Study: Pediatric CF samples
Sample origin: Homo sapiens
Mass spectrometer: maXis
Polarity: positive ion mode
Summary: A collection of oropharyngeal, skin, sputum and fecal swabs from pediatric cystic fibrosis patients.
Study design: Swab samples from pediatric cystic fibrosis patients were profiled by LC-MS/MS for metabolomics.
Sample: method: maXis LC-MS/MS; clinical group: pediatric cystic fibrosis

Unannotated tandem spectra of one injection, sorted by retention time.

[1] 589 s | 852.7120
[101.0607,52] [133.0878,66] [137.0746,44] [184.0739,96] [199.1275,74] [277.2080,43] [283.2612,999] [284.2641,74] [285.2725,83] [309.2762,72] [484.3917,51] [507.3673,45] [662.4491,47] [849.4614,84] [849.5804,43] [850.6032,50] [852.7117,277]

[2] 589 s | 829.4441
[161.1314,62] [171.1440,67] [184.0726,165] [270.7086,70] [310.2608,94] [311.2746,67] [355.2099,84] [365.1360,217] [373.3194,69] [407.2040,102] [483.3839,75] [484.3850,68] [485.3787,87] [486.3524,70] [599.4177,72] [647.4511,66] [783.5599,99] [814.4611,78] [825.6066,78] [827.4872,121] [827.6146,241] [829.4434,999]

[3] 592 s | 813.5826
[99.0792,392] [117.0916,479] [157.1196,289] [175.1322,716] [176.1343,364] [186.1208,307] [215.1499,235] [233.1749,999] [235.1547,316] [273.2036,356] [291.2147,854] [302.2094,320] [357.7657,333] [360.2551,296] [447.2965,411] [505.3323,332] [564.3837,353] [737.5137,302] [809.6855,297] [810.5978,265] [811.5671,548] [812.0612,249]

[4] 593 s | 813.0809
[115.0749,305] [117.0917,538] [157.1205,507] [175.1314,840] [186.1228,661] [215.1460,210] [233.1731,999] [244.1670,290] [273.1828,240] [291.2148,548] [349.2529,250] [389.2465,206] [447.2963,393] [465.3378,218] [483.3556,189] [505.3249,195] [563.3806,244] [737.4960,226] [809.6885,345] [810.6022,310] [810.6980,216] [813.0869,636]

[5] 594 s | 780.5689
[115.0769,353] [117.0904,664] [133.0824,256] [157.1225,922] [175.1319,807] [184.0743,999] [185.1140,265] [186.1215,342] [215.1648,229] [233.1739,654] [289.1969,330] [291.2157,232] [309.2359,293] [407.3129,239] [425.3083,327] [438.7873,261] [447.2980,240] [465.3420,270] [485.3267,225] [621.4140,366] [777.4524,451] [777.5460,253]

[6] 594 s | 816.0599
[117.0921,452] [157.1209,366] [175.1321,394] [186.1238,268] [215.1463,170] [233.1741,278] [244.1649,194] [273.1876,238] [291.2166,246] [302.2077,202] [389.2462,435] [447.2924,242] [505.3335,301] [563.3613,176] [621.4185,245] [679.4536,225] [737.5046,178] [813.0789,228] [813.5803,551] [813.6429,735] [814.0794,294] [816.0581,999]

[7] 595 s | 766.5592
[87.0433,121] [117.0918,175] [157.1259,149] [175.1287,113] [200.1213,145] [203.1260,173] [233.1733,116] [261.1769,110] [283.2647,999] [284.2697,315] [287.1887,113] [365.1340,310] [435.2914,161] [475.2845,140] [586.4130,139] [599.4186,106] [763.4620,261] [764.4625,295] [764.5128,108] [764.5879,131] [764.6606,902] [766.5499,156]

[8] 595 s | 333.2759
[105.0346,512] [106.0363,389] [149.0606,999] [150.0614,228] [331.1887,48]

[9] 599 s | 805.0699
[115.0765,418] [117.0902,674] [157.1214,250] [175.1332,999] [186.1247,186] [215.1579,211] [226.9513,225] [231.1588,218] [233.1766,414] [283.2614,490] [291.2140,356] [292.2250,250] [310.2476,188] [349.2612,290] [389.2493,479] [447.2945,283] [505.3351,246] [558.4153,265] [624.5477,231] [714.5331,187] [801.5306,245] [802.5607,333]

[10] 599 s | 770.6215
[184.0770,87] [227.1236,84] [284.2640,222] [337.0905,84] [349.0545,100] [365.1287,102] [367.0664,171] [389.2555,162] [411.4466,92] [417.2442,95] [447.2853,144] [451.1881,87] [479.1816,95] [479.2620,140] [511.3995,113] [533.3831,136] [738.5048,89] [767.4888,110] [767.5330,87] [768.5050,121] [768.6144,102] [770.6218,999]

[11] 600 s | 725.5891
[151.1098,60] [171.1348,93] [175.1393,58] [177.1243,43] [191.1033,68] [213.1124,86] [218.1291,49] [267.1671,43] [284.2672,150] [347.2249,52] [365.1429,49] [427.2609,52] [443.3182,46] [467.3048,46] [588.4500,46] [599.4242,57] [722.4932,53] [722.5394,108] [723.5104,67] [723.5446,91] [723.5989,59] [725.5899,999]

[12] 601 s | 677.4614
[109.1016,74] [125.1018,50] [133.1008,44] [163.0739,84] [177.0924,49] [199.1643,70] [237.2387,48] [283.2620,121] [284.2661,107] [307.1888,48] [309.2027,44] [337.1014,341] [338.1065,94] [365.1335,999] [366.1364,194] [423.3496,52] [467.3666,58] [641.4114,49] [674.5024,67] [675.4469,163] [675.5343,66] [677.4669,442]

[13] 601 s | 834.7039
[148.0655,69] [163.0762,90] [195.1347,90] [227.2345,98] [295.1430,74] [309.2762,999] [310.2805,240] [322.9989,163] [369.0095,66] [453.1344,90] [463.1982,84] [491.3760,70] [505.3552,79] [537.2849,70] [627.4697,81] [640.3413,90] [768.5205,85] [784.2078,80] [831.5514,68] [831.6099,90] [831.6706,92] [834.7002,319]

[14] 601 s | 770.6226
[117.0953,78] [135.1163,79] [147.1007,85] [233.1733,103] [283.2689,107] [284.2629,96] [325.1979,76] [325.3076,77] [334.1718,102] [377.1224,94] [405.1152,79] [415.2384,75] [423.1249,79] [425.3078,101] [442.3372,76] [447.2095,96] [479.2612,156] [581.3395,100] [767.5363,117] [767.6627,81] [768.5245,241] [770.6147,999]

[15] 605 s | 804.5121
[184.0729,175] [251.0233,90] [269.0221,160] [283.2600,618] [295.0135,166] [313.0181,207] [323.0118,128] [325.0943,137] [341.0135,999] [342.0240,124] [359.0230,485] [397.0718,216] [415.0875,359] [453.2052,96] [465.3687,119] [471.1475,347] [489.3990,114] [491.3814,94] [527.2115,205] [801.0461,150] [801.5490,149] [802.5350,112]

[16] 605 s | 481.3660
[95.0861,84] [99.0430,81] [105.0675,72] [123.1176,94] [127.1484,71] [131.0863,66] [133.1004,53] [135.1140,61] [193.1153,148] [198.1373,87] [225.0427,67] [262.1119,53] [276.1670,68] [337.0978,129] [353.2726,67] [381.2959,94] [394.3595,58] [413.2950,62] [415.2853,118] [478.3517,133] [479.3780,121] [481.3702,999]

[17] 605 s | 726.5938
[138.0861,60] [165.1285,63] [218.0635,72] [221.1408,77] [227.1145,62] [283.2648,98] [297.1649,85] [303.1314,87] [325.1812,62] [337.1106,113] [380.2478,84] [409.7576,71] [430.2740,107] [438.2521,93] [451.4034,69] [554.3804,63] [568.4856,75] [656.5086,62] [723.4943,119] [723.5809,136] [724.5179,77] [726.5922,999]

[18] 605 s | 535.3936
[109.1025,73] [131.0841,73] [144.9513,60] [151.1119,64] [168.0637,70] [176.1119,84] [189.0939,77] [197.1126,69] [211.1634,61] [218.1987,59] [235.1330,80] [277.1572,76] [299.3000,116] [311.1380,80] [313.1809,70] [314.2387,63] [325.1963,65] [342.3155,60] [468.3909,82] [478.5385,65] [533.3778,692] [535.3939,999]

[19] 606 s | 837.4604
[101.1014,14] [117.0892,15] [175.1308,16] [183.2133,19] [233.1714,16] [262.2238,19] [293.2104,17] [309.2384,15] [309.2788,126] [310.2765,38] [311.2851,28] [329.7391,16] [436.2031,16] [537.2800,18] [538.2656,15] [781.4052,61] [833.6404,22] [834.7147,54] [835.4753,155] [835.5772,34] [835.7125,25] [837.4586,999]

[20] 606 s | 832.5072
[133.0873,90] [279.0830,90] [309.2791,999] [310.2801,205] [335.1469,102] [397.0710,84] [407.1286,112] [409.2212,90] [425.1502,114] [435.1971,115] [453.1349,205] [481.1999,169] [509.2759,86] [537.2654,601] [538.2744,162] [563.2841,134] [583.2770,97] [611.3346,123] [639.3353,780] [640.3422,360] [829.6128,133] [830.6505,93]

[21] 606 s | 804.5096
[117.0910,90] [233.1734,64] [283.2626,999] [284.2650,74] [325.0955,67] [341.0132,323] [355.0289,431] [359.0211,189] [360.0299,72] [371.2315,81] [381.1639,69] [397.0756,106] [415.0829,71] [415.3355,71] [465.3586,85] [471.1494,117] [527.2024,141] [736.5465,76] [801.0420,240] [801.5386,223] [802.0539,110] [802.5411,113]

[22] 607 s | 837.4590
[108.0845,18] [115.0780,22] [157.1199,23] [175.1310,53] [233.1770,17] [291.2182,17] [309.2771,180] [310.2851,19] [311.2928,53] [465.3438,18] [537.2610,21] [538.2682,36] [621.4104,18] [640.3369,20] [779.4265,17] [781.3989,46] [782.4051,36] [834.6981,19] [835.4793,174] [835.5716,19] [835.7023,29] [837.4605,999]

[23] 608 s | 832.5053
[117.0941,100] [279.0809,135] [309.2774,526] [310.2841,179] [335.1450,99] [349.0154,118] [377.0869,156] [379.1428,104] [407.1315,98] [409.2197,131] [435.2032,112] [437.2191,125] [481.2040,145] [509.1948,128] [509.2766,95] [537.2675,999] [538.2677,344] [611.3333,143] [639.3313,863] [640.3402,312] [641.3432,105] [829.6200,135]

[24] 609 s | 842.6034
[117.0909,541] [157.1237,195] [159.1360,243] [175.1331,558] [186.1224,324] [215.1450,256] [233.1741,739] [244.1616,374] [273.1869,346] [331.2278,180] [407.2996,187] [447.2949,278] [505.3340,237] [727.4186,176] [737.4955,201] [838.4619,927] [839.4644,999] [839.6541,368] [840.1113,189] [840.4637,395] [840.6484,253] [842.5984,818]

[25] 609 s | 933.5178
[163.1189,56] [164.0911,59] [175.0764,66] [177.1157,64] [213.1184,58] [246.1174,72] [342.1507,81] [401.2999,56] [415.3136,71] [434.2312,56] [475.1297,61] [521.1243,83] [522.1224,75] [929.5123,58] [929.6633,66] [929.7182,66] [930.7170,81] [931.5307,93] [931.6362,70] [931.6855,76] [931.7370,62] [933.5148,999]

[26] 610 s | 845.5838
[117.0914,208] [159.1418,179] [175.1315,318] [186.1244,502] [215.1397,219] [233.1747,317] [244.1666,259] [273.1888,164] [302.2054,204] [389.2494,292] [447.2962,487] [505.3317,253] [541.2186,224] [563.3705,220] [621.4165,216] [679.4587,236] [737.5015,293] [842.1024,575] [842.6033,546] [843.1042,532] [843.6099,289] [845.5798,999]

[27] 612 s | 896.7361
[133.0855,228] [187.2130,68] [221.1372,100] [283.2629,999] [284.2631,238] [376.9910,173] [394.9904,100] [433.0503,122] [451.0644,148] [451.1055,73] [489.1208,82] [507.1232,192] [563.1868,235] [619.2482,111] [620.2459,96] [749.3879,93] [805.4362,82] [893.5154,112] [893.5792,89] [894.4839,72] [894.6675,77] [896.7312,430]

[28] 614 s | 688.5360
[81.0685,466] [101.1211,592] [183.0984,498] [191.1075,458] [221.1406,509] [228.1284,462] [231.1342,588] [251.0898,968] [305.1327,447] [308.1479,646] [309.2787,937] [323.2482,615] [341.3020,553] [345.2384,517] [387.2434,999] [401.2248,455] [591.3927,517] [653.5082,752] [685.4695,588] [685.5529,462] [686.4260,478] [686.4752,893]

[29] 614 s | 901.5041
[133.0871,55] [153.0855,22] [175.1408,26] [275.1993,25] [283.2614,127] [284.2604,65] [309.2759,26] [309.2996,22] [365.1361,25] [376.9933,22] [447.1433,23] [557.3954,28] [591.3530,24] [635.3427,46] [762.5242,23] [897.6636,41] [897.7498,52] [898.6688,24] [898.7509,47] [899.6054,29] [899.6615,53] [901.5055,999]

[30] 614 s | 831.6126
[115.0738,333] [117.0919,521] [135.1018,243] [157.1201,428] [159.1396,329] [175.1308,801] [215.1550,161] [231.1530,165] [233.1735,751] [234.1700,150] [273.1952,153] [291.2157,515] [309.2777,403] [367.2768,193] [389.2467,215] [447.2924,235] [465.3381,160] [505.3334,324] [515.3627,201] [537.2670,166] [737.4976,158] [829.6356,999]
